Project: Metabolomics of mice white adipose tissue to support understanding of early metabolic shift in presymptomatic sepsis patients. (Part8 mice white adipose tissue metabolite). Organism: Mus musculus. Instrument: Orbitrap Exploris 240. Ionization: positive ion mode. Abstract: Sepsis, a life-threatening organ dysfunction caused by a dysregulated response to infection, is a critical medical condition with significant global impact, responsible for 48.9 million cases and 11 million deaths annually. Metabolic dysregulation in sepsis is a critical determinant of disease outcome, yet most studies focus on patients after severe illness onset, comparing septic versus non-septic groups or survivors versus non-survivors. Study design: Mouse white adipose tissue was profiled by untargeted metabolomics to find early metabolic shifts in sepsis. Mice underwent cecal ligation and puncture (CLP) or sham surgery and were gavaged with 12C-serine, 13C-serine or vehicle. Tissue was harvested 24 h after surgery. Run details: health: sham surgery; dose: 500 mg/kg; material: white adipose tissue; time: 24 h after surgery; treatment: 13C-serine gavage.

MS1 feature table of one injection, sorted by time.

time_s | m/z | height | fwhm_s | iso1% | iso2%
471 | 241.141 | 4.2e5 | 3 | - | -
471 | 201.149 | 4.2e5 | 3 | - | -
471 | 100.076 | 3.3e5 | 6 | - | -
471 | 265.104 | 9.8e5 | 3 | - | -
471 | 81.070 | 5.8e5 | 4 | - | -
471 | 308.170 | 5.3e5 | 3 | - | -
471 | 237.147 | 3.9e5 | 6 | - | -
471 | 137.133 | 2.8e5 | 5 | - | -
471 | 99.044 | 2.1e5 | 4 | - | -
472 | 442.337 | 1.4e6 | 4 | 27 | -
472 | 797.280 | 4.3e5 | 4 | - | -
472 | 102.091 | 3.9e5 | 3 | - | -
472 | 153.127 | 2.5e5 | 10 | - | -
472 | 281.174 | 2.2e5 | 6 | - | -
473 | 264.873 | 2.5e5 | 60 | - | -
473 | 174.992 | 1.5e6 | 3 | - | -
473 | 534.255 | 1.2e6 | 2 | - | -
473 | 348.990 | 6.8e5 | 3 | - | -
473 | 350.987 | 6.0e5 | 3 | - | -
473 | 176.989 | 5.4e5 | 3 | - | -
473 | 98.984 | 5.4e5 | 3 | - | -
473 | 254.994 | 5.4e5 | 3 | - | -
473 | 141.102 | 1.8e5 | 55 | - | -
473 | 268.238 | 1.8e5 | 3 | - | -
474 | 392.228 | 5.4e5 | 3 | - | -
474 | 244.206 | 4.1e5 | 3 | - | -
474 | 207.174 | 1.8e5 | 33 | - | -
474 | 223.117 | 1.6e5 | 54 | - | -
474 | 116.107 | 1.5e5 | 53 | - | -
475 | 308.185 | 4.4e5 | 3 | - | -
475 | 369.384 | 2.7e5 | 16 | - | -
475 | 253.143 | 2.0e5 | 5 | - | -
476 | 202.180 | 7.5e5 | 3 | - | -
476 | 197.154 | 3.6e5 | 16 | - | -
476 | 210.185 | 3.0e5 | 3 | - | -
476 | 266.139 | 2.4e5 | 3 | - | -
476 | 179.143 | 1.9e5 | 10 | - | -
476 | 242.211 | 5.0e5 | 4 | - | -
476 | 286.201 | 2.1e5 | 5 | - | -
477 | 620.291 | 8.1e5 | 3 | - | -
477 | 87.077 | 2.5e5 | 37 | - | -
478 | 183.174 | 1.8e5 | 20 | - | -
478 | 81.070 | 1.4e6 | 3 | - | -
478 | 139.148 | 1.2e6 | 3 | - | -
478 | 97.101 | 5.9e5 | 3 | - | -
478 | 277.179 | 3.8e5 | 5 | - | -
478 | 396.274 | 3.6e5 | 3 | - | -
478 | 163.075 | 2.1e5 | 4 | - | -
478 | 165.055 | 1.7e5 | 3 | - | -
478 | 85.065 | 1.6e5 | 37 | - | -
479 | 309.204 | 4.6e5 | 7 | - | -
479 | 177.127 | 3.8e5 | 4 | - | -
479 | 187.148 | 3.4e5 | 3 | - | -
479 | 205.159 | 3.2e5 | 4 | - | -
479 | 427.317 | 2.8e5 | 3 | - | -
479 | 179.107 | 2.0e5 | 8 | - | -
479 | 221.117 | 1.9e5 | 5 | - | -
479 | 297.046 | 1.9e5 | 8 | - | -
480 | 249.185 | 6.2e5 | 5 | - | -
480 | 209.154 | 1.6e6 | 3 | - | -
480 | 213.149 | 3.6e5 | 7 | - | -
480 | 340.348 | 3.1e5 | 20 | - | -
480 | 223.169 | 3.0e5 | 22 | - | -
480 | 240.196 | 1.9e5 | 3 | - | -
480 | 169.086 | 1.9e5 | 56 | - | -
480 | 179.064 | 1.5e5 | 52 | - | -
481 | 225.196 | 1.2e6 | 3 | - | -
481 | 228.269 | 7.7e5 | 4 | - | -
481 | 376.298 | 5.3e5 | 19 | - | -
481 | 384.275 | 3.4e5 | 6 | - | -
481 | 285.206 | 3.2e5 | 5 | - | -
481 | 267.195 | 2.7e5 | 5 | - | -
481 | 87.084 | 2.5e5 | 7 | - | -
481 | 339.214 | 2.5e5 | 5 | - | -
481 | 307.188 | 2.3e5 | 3 | - | -
481 | 372.244 | 2.3e5 | 55 | - | -
481 | 213.185 | 1.9e5 | 25 | - | -
482 | 299.062 | 6.2e5 | 7 | - | -
482 | 295.190 | 5.6e5 | 3 | - | -
482 | 318.281 | 4.4e5 | 3 | - | -
482 | 297.242 | 2.3e5 | 6 | - | -
482 | 279.232 | 1.8e5 | 4 | - | -
482 | 153.091 | 1.6e5 | 53 | - | -
482 | 198.185 | 6.7e5 | 3 | - | -
482 | 313.077 | 3.2e5 | 8 | - | -
482 | 269.174 | 2.9e5 | 16 | - | -
482 | 500.380 | 2.4e5 | 5 | - | -
482 | 304.175 | 1.7e5 | 53 | - | -
482 | 174.128 | 1.5e5 | 53 | - | -
483 | 269.211 | 2.9e5 | 4 | - | -
483 | 196.170 | 1.9e5 | 56 | - | -
484 | 288.290 | 9.6e5 | 7 | - | -
484 | 381.298 | 6.7e5 | 16 | 28 | -
484 | 341.305 | 1.9e5 | 14 | - | -
484 | 119.086 | 7.6e5 | 3 | - | -
484 | 227.201 | 6.8e5 | 4 | - | -
484 | 446.254 | 6.4e5 | 3 | - | -
484 | 460.270 | 3.9e5 | 3 | - | -
484 | 319.175 | 3.6e5 | 3 | - | -
484 | 314.850 | 3.3e5 | 72 | - | -
484 | 210.185 | 2.7e5 | 3 | - | -
484 | 217.106 | 1.8e5 | 49 | - | -
485 | 302.269 | 9.6e5 | 3 | - | -
485 | 437.194 | 6.5e5 | 3 | - | -
485 | 184.170 | 4.5e5 | 4 | - | -
485 | 281.138 | 3.9e5 | 3 | - | -
485 | 173.154 | 3.9e5 | 5 | - | -
485 | 251.173 | 2.4e5 | 3 | - | -
485 | 115.112 | 2.3e5 | 3 | - | -
486 | 219.138 | 6.7e5 | 4 | - | -
486 | 254.211 | 4.4e5 | 3 | - | -
486 | 620.363 | 4.0e5 | 3 | - | -
486 | 271.188 | 3.6e5 | 5 | - | -
486 | 359.316 | 3.3e5 | 20 | - | -
486 | 215.164 | 1.8e5 | 5 | - | -
486 | 117.091 | 1.5e5 | 28 | - | -
486 | 230.248 | 8.2e5 | 3 | - | -
486 | 258.279 | 2.8e5 | 3 | - | -
487 | 214.253 | 4.8e5 | 3 | - | -
487 | 353.266 | 3.0e5 | 59 | - | -
487 | 283.188 | 2.9e5 | 4 | - | -
487 | 175.148 | 1.7e5 | 6 | - | -
488 | 225.128 | 4.8e5 | 3 | - | -
488 | 226.217 | 1.9e5 | 3 | - | -
488 | 251.163 | 1.6e5 | 10 | - | -
488 | 129.055 | 7.7e5 | 3 | - | -
488 | 189.112 | 6.7e5 | 3 | - | -
488 | 430.346 | 5.7e5 | 3 | - | -
488 | 143.070 | 4.6e5 | 3 | - | -
488 | 253.180 | 4.2e5 | 7 | - | -
488 | 706.328 | 4.1e5 | 3 | - | -
488 | 200.237 | 3.6e5 | 3 | - | -
488 | 331.217 | 3.5e5 | 4 | - | -
488 | 253.141 | 3.1e5 | 4 | - | -
488 | 111.044 | 3.0e5 | 3 | - | -
488 | 377.300 | 2.9e5 | 4 | - | -
488 | 203.128 | 2.3e5 | 9 | - | -
489 | 209.154 | 1.4e6 | 4 | 15 | -
489 | 249.146 | 7.2e5 | 4 | - | -
489 | 135.117 | 3.7e5 | 4 | - | -
489 | 177.127 | 3.5e5 | 5 | - | -
489 | 149.132 | 2.9e5 | 3 | - | -
490 | 278.209 | 1.2e6 | 4 | 16 | -
490 | 221.117 | 1.2e6 | 3 | - | -
490 | 290.269 | 1.1e6 | 3 | 21 | -
490 | 277.180 | 9.6e5 | 3 | - | -
490 | 310.235 | 6.8e5 | 3 | - | -
490 | 153.127 | 3.4e5 | 3 | - | -
490 | 294.206 | 3.3e5 | 3 | - | -
490 | 219.174 | 2.6e5 | 9 | - | -
490 | 149.060 | 2.5e5 | 3 | - | -
490 | 239.201 | 2.4e5 | 7 | - | -
490 | 243.243 | 2.0e5 | 3 | - | -
490 | 387.193 | 4.4e5 | 3 | - | -
491 | 182.009 | 2.1e5 | 3 | - | -
492 | 252.172 | 3.2e5 | 3 | - | -
493 | 311.128 | 6.2e5 | 3 | - | -
493 | 438.262 | 5.9e5 | 3 | - | -
493 | 223.075 | 3.8e5 | 3 | - | -
493 | 356.186 | 2.5e5 | 3 | - | -
493 | 363.099 | 1.7e5 | 4 | - | -
494 | 347.125 | 1.1e6 | 5 | 22 | -
494 | 230.248 | 5.4e5 | 4 | - | -
494 | 135.080 | 3.2e5 | 3 | - | -
494 | 327.217 | 2.1e5 | 3 | - | -
494 | 237.079 | 4.5e5 | 5 | - | -
494 | 129.127 | 3.0e5 | 3 | - | -
494 | 217.162 | 1.9e5 | 9 | - | -
495 | 149.023 | 1.3e6 | 6 | - | -
495 | 177.055 | 7.1e5 | 3 | - | -
495 | 163.039 | 5.0e5 | 5 | - | -
495 | 667.916 | 4.7e5 | 3 | - | -
495 | 251.128 | 3.5e5 | 3 | - | -
495 | 217.144 | 2.1e5 | 6 | - | -
495 | 111.117 | 9.7e5 | 5 | - | -
495 | 239.162 | 8.3e5 | 5 | - | -
495 | 304.300 | 8.3e5 | 3 | - | -
495 | 263.081 | 4.4e5 | 3 | - | -
495 | 342.170 | 2.6e5 | 3 | - | -
496 | 535.335 | 1.6e6 | 3 | 65 | -
496 | 557.850 | 1.2e6 | 3 | - | -
496 | 601.876 | 8.9e5 | 3 | - | -
496 | 229.143 | 7.7e5 | 3 | - | -
496 | 498.259 | 4.9e5 | 3 | - | -
496 | 558.351 | 3.6e5 | 3 | - | -
496 | 876.535 | 3.4e5 | 3 | - | -
496 | 301.285 | 3.0e5 | 3 | - | -
496 | 343.209 | 1.9e5 | 3 | - | -
496 | 173.078 | 1.5e5 | 51 | - | -
497 | 513.322 | 1.5e6 | 3 | 56 | -
497 | 225.060 | 1.5e6 | 3 | - | -
497 | 491.309 | 1.3e6 | 4 | - | -
497 | 298.082 | 1.3e6 | 3 | - | -
497 | 299.078 | 8.1e5 | 3 | - | -
497 | 466.293 | 8.0e5 | 3 | 33 | -
497 | 288.253 | 6.9e5 | 3 | - | -
497 | 430.888 | 5.3e5 | 3 | - | -
497 | 469.797 | 5.1e5 | 3 | - | -
497 | 225.043 | 5.0e5 | 3 | - | -
497 | 353.049 | 4.0e5 | 3 | - | -
497 | 432.885 | 3.9e5 | 3 | - | -
497 | 346.135 | 3.8e5 | 3 | - | -
497 | 300.061 | 3.2e5 | 3 | - | -
497 | 452.870 | 2.5e5 | 3 | - | -
497 | 428.891 | 2.5e5 | 3 | - | -
497 | 207.032 | 2.3e5 | 3 | - | -
497 | 454.867 | 2.3e5 | 3 | - | -
497 | 87.084 | 2.2e5 | 16 | - | -
497 | 194.116 | 1.9e5 | 57 | - | -
497 | 226.951 | 1.5e5 | 49 | - | -
497 | 288.290 | 1.5e6 | 3 | 19 | -
497 | 268.227 | 7.5e5 | 4 | - | -
497 | 424.246 | 5.9e5 | 3 | - | -
497 | 744.453 | 5.4e5 | 3 | - | -
497 | 832.503 | 4.5e5 | 3 | - | -
497 | 243.195 | 2.2e5 | 8 | - | -
497 | 290.209 | 2.1e5 | 5 | - | -
497 | 267.925 | 1.5e5 | 50 | - | -
498 | 700.427 | 5.5e5 | 3 | - | -
498 | 656.401 | 4.7e5 | 3 | - | -
498 | 304.191 | 1.6e5 | 3 | - | -
498 | 524.322 | 1.5e5 | 3 | - | -
499 | 325.201 | 6.7e5 | 3 | - | -
499 | 337.271 | 3.5e5 | 11 | - | -
499 | 711.440 | 2.5e5 | 7 | 97 | -
499 | 667.414 | 8.9e5 | 3 | 64 | -
499 | 689.427 | 4.9e5 | 4 | 73 | -
499 | 185.154 | 4.5e5 | 4 | - | -
499 | 167.143 | 3.6e5 | 3 | - | -
499 | 279.195 | 2.9e5 | 3 | - | -
499 | 149.132 | 1.9e5 | 6 | - | -
499 | 267.157 | 1.9e5 | 3 | - | -
500 | 623.388 | 1.6e6 | 4 | 74 | -
500 | 645.401 | 1.3e6 | 3 | 66 | -
500 | 567.364 | 2.7e5 | 3 | - | -
500 | 244.227 | 1.6e5 | 6 | - | -
501 | 209.190 | 1.4e6 | 4 | 13 | -
501 | 249.183 | 1.2e6 | 3 | - | -
501 | 191.179 | 1.2e6 | 4 | 15 | -
501 | 135.117 | 6.5e5 | 4 | - | -
501 | 153.127 | 4.1e5 | 4 | - | -
501 | 121.101 | 2.0e5 | 9 | - | -
501 | 310.201 | 6.8e5 | 3 | - | -
501 | 315.157 | 3.2e5 | 3 | - | -
501 | 237.185 | 2.6e5 | 9 | - | -
501 | 307.248 | 2.3e5 | 6 | - | -
501 | 97.065 | 1.7e5 | 19 | - | -
501 | 107.085 | 1.7e5 | 40 | - | -
502 | 425.270 | 1.3e6 | 3 | 50 | -
502 | 832.506 | 1.2e6 | 3 | 47 | -
502 | 294.206 | 1.0e6 | 3 | - | -
502 | 876.532 | 8.5e5 | 3 | 49 | -
502 | 272.258 | 8.5e5 | 3 | - | -
502 | 920.558 | 5.1e5 | 3 | 50 | -
502 | 221.117 | 4.8e5 | 4 | - | -
502 | 460.781 | 2.5e5 | 16 | - | -
502 | 698.264 | 2.5e5 | 56 | - | -
502 | 115.039 | 2.1e5 | 4 | - | -
502 | 388.254 | 1.5e5 | 36 | - | -
503 | 231.159 | 1.6e6 | 3 | 14 | -
503 | 175.096 | 7.9e5 | 3 | - | -
503 | 403.257 | 6.8e5 | 3 | 36 | -
503 | 101.023 | 4.6e5 | 3 | - | -
503 | 211.169 | 4.5e5 | 11 | - | -
503 | 119.034 | 4.3e5 | 3 | - | -
503 | 269.173 | 3.4e5 | 3 | - | -
503 | 392.243 | 2.3e5 | 3 | - | -
503 | 167.091 | 2.2e5 | 55 | - | -
503 | 157.086 | 2.1e5 | 3 | - | -
503 | 416.756 | 2.1e5 | 3 | - | -
503 | 245.100 | 1.8e5 | 56 | - | -
503 | 568.348 | 1.3e6 | 3 | 36 | -
503 | 524.322 | 1.0e6 | 3 | 32 | -
503 | 436.269 | 4.0e5 | 3 | - | -
505 | 367.257 | 4.3e5 | 3 | - | -
505 | 510.320 | 3.3e5 | 3 | - | -
506 | 297.204 | 5.8e5 | 70 | - | -
506 | 476.277 | 4.9e5 | 3 | - | -
506 | 330.227 | 2.9e5 | 3 | - | -
506 | 86.060 | 2.4e5 | 4 | - | -
506 | 296.222 | 2.0e5 | 3 | - | -
506 | 216.196 | 1.6e5 | 3 | - | -
507 | 189.073 | 1.3e6 | 76 | - | -
507 | 183.102 | 5.2e5 | 4 | - | -
507 | 368.301 | 4.5e5 | 3 | - | -
507 | 256.191 | 4.3e5 | 3 | - | -
507 | 205.159 | 2.7e5 | 3 | - | -
507 | 265.180 | 2.3e5 | 5 | - | -
507 | 165.091 | 2.2e5 | 5 | - | -
507 | 135.080 | 1.9e5 | 4 | - | -
507 | 310.201 | 8.5e5 | 3 | - | -
507 | 198.185 | 3.7e5 | 3 | - | -
507 | 315.157 | 1.7e5 | 3 | - | -
508 | 301.248 | 6.2e5 | 3 | - | -
508 | 468.308 | 3.5e5 | 4 | - | -
508 | 289.194 | 2.3e5 | 3 | - | -
508 | 225.185 | 2.2e5 | 17 | - | -
509 | 291.195 | 1.2e6 | 3 | 18 | -
509 | 331.188 | 8.0e5 | 3 | - | -
509 | 165.055 | 4.0e5 | 3 | - | -
509 | 253.143 | 3.5e5 | 4 | - | -
509 | 197.081 | 2.9e5 | 3 | - | -
509 | 307.248 | 2.2e5 | 5 | - | -
510 | 365.277 | 1.3e6 | 3 | 24 | -
510 | 240.232 | 7.1e5 | 3 | - | -
510 | 293.175 | 1.8e5 | 6 | - | -
511 | 512.335 | 5.2e5 | 4 | - | -
511 | 186.185 | 3.1e5 | 5 | - | -
511 | 279.195 | 1.6e5 | 9 | - | -
511 | 221.117 | 1.2e6 | 4 | 15 | -
511 | 280.248 | 7.4e5 | 4 | - | -
511 | 263.222 | 5.6e5 | 4 | - | -
511 | 238.144 | 5.6e5 | 3 | - | -
511 | 357.049 | 3.8e5 | 3 | - | -
511 | 294.206 | 3.4e5 | 4 | - | -
511 | 392.086 | 3.0e5 | 3 | - | -
511 | 315.135 | 2.9e5 | 3 | - | -
512 | 320.243 | 4.1e5 | 7 | - | -
512 | 367.246 | 1.7e5 | 5 | - | -
513 | 230.211 | 3.9e5 | 4 | - | -
513 | 327.253 | 1.6e5 | 5 | - | -
513 | 253.215 | 1.8e5 | 9 | - | -
515 | 440.278 | 1.5e5 | 3 | - | -
516 | 241.216 | 1.8e5 | 23 | - | -
517 | 256.300 | 8.2e5 | 5 | 21 | -
517 | 278.888 | 1.6e5 | 51 | - | -
517 | 235.169 | 1.1e6 | 4 | 17 | -
518 | 115.039 | 2.4e5 | 7 | - | -
519 | 492.309 | 2.2e5 | 3 | - | -
519 | 255.123 | 1.8e5 | 3 | - | -
519 | 247.167 | 1.7e5 | 3 | - | -
519 | 337.246 | 1.5e5 | 5 | - | -
520 | 267.157 | 8.1e5 | 3 | - | -
520 | 189.112 | 7.5e5 | 3 | - | -
520 | 129.055 | 6.9e5 | 3 | - | -
520 | 101.060 | 3.8e5 | 4 | - | -
520 | 424.282 | 3.4e5 | 3 | - | -
520 | 316.321 | 2.2e5 | 3 | - | -
521 | 332.280 | 5.2e5 | 4 | - | -
521 | 315.253 | 3.5e5 | 4 | - | -
522 | 682.290 | 5.2e5 | 60 | - | -
522 | 279.232 | 4.9e5 | 3 | - | -
522 | 382.295 | 4.7e5 | 3 | - | -
522 | 297.242 | 4.4e5 | 4 | - | -
522 | 337.235 | 4.2e5 | 3 | - | -
522 | 181.159 | 2.1e5 | 4 | - | -
522 | 315.264 | 7.9e5 | 6 | 19 | -
523 | 490.293 | 3.3e5 | 3 | - | -
523 | 685.436 | 1.8e5 | 46 | - | -
524 | 219.174 | 3.6e5 | 9 | - | -
524 | 288.253 | 2.1e5 | 3 | - | -
524 | 186.185 | 2.0e5 | 4 | - | -
525 | 466.293 | 5.1e5 | 5 | 29 | -
525 | 163.075 | 3.0e5 | 4 | - | -
525 | 281.209 | 1.5e5 | 3 | - | -
526 | 212.201 | 5.0e5 | 3 | - | -
526 | 279.204 | 3.3e5 | 3 | - | -
526 | 177.127 | 3.3e5 | 3 | - | -
526 | 98.984 | 3.0e5 | 3 | - | -
526 | 211.109 | 2.7e5 | 3 | - | -
526 | 332.292 | 1.9e5 | 4 | - | -
526 | 161.096 | 5.2e5 | 5 | - | -
526 | 660.308 | 2.7e5 | 55 | - | -
526 | 331.284 | 2.0e5 | 56 | - | -
526 | 74.060 | 2.0e5 | 60 | - | -
526 | 193.122 | 1.8e5 | 3 | - | -
527 | 228.232 | 2.6e5 | 8 | - | -
527 | 186.149 | 1.8e5 | 68 | - | -
528 | 444.362 | 1.3e6 | 5 | - | -
528 | 451.276 | 9.9e5 | 5 | 31 | -
528 | 613.169 | 5.3e5 | 5 | - | -
528 | 603.214 | 2.3e5 | 5 | - | -
528 | 285.242 | 1.9e5 | 7 | - | -
528 | 225.132 | 1.6e5 | 12 | - | -
528 | 93.628 | 1.2e6 | 3 | - | -
528 | 824.626 | 1.1e6 | 3 | - | -
528 | 93.853 | 1.1e6 | 3 | - | -
528 | 94.180 | 9.5e5 | 3 | - | -
528 | 91.849 | 9.3e5 | 3 | - | -
528 | 413.320 | 9.3e5 | 4 | - | -
528 | 646.437 | 8.0e5 | 3 | 47 | -
528 | 657.428 | 7.7e5 | 3 | 67 | -
528 | 581.232 | 7.3e5 | 5 | 34 | -
528 | 868.655 | 6.9e5 | 4 | 77 | -
528 | 846.610 | 6.3e5 | 3 | - | -
528 | 412.336 | 6.0e5 | 4 | - | -
528 | 457.358 | 6.0e5 | 3 | - | -
528 | 513.244 | 5.7e5 | 5 | - | -
528 | 107.588 | 5.3e5 | 4 | - | -
528 | 509.389 | 5.2e5 | 3 | - | -
528 | 499.265 | 3.7e5 | 3 | - | -
528 | 413.338 | 3.2e5 | 3 | - | -
528 | 498.258 | 2.6e5 | 3 | - | -
528 | 210.668 | 2.6e5 | 3 | - | -
529 | 863.586 | 1.6e6 | 3 | 54 | -
529 | 203.086 | 1.1e6 | 4 | - | -
529 | 213.149 | 8.3e5 | 5 | - | -
529 | 316.321 | 7.2e5 | 3 | - | -
529 | 839.641 | 5.5e5 | 3 | 69 | -
529 | 878.546 | 4.6e5 | 3 | - | -
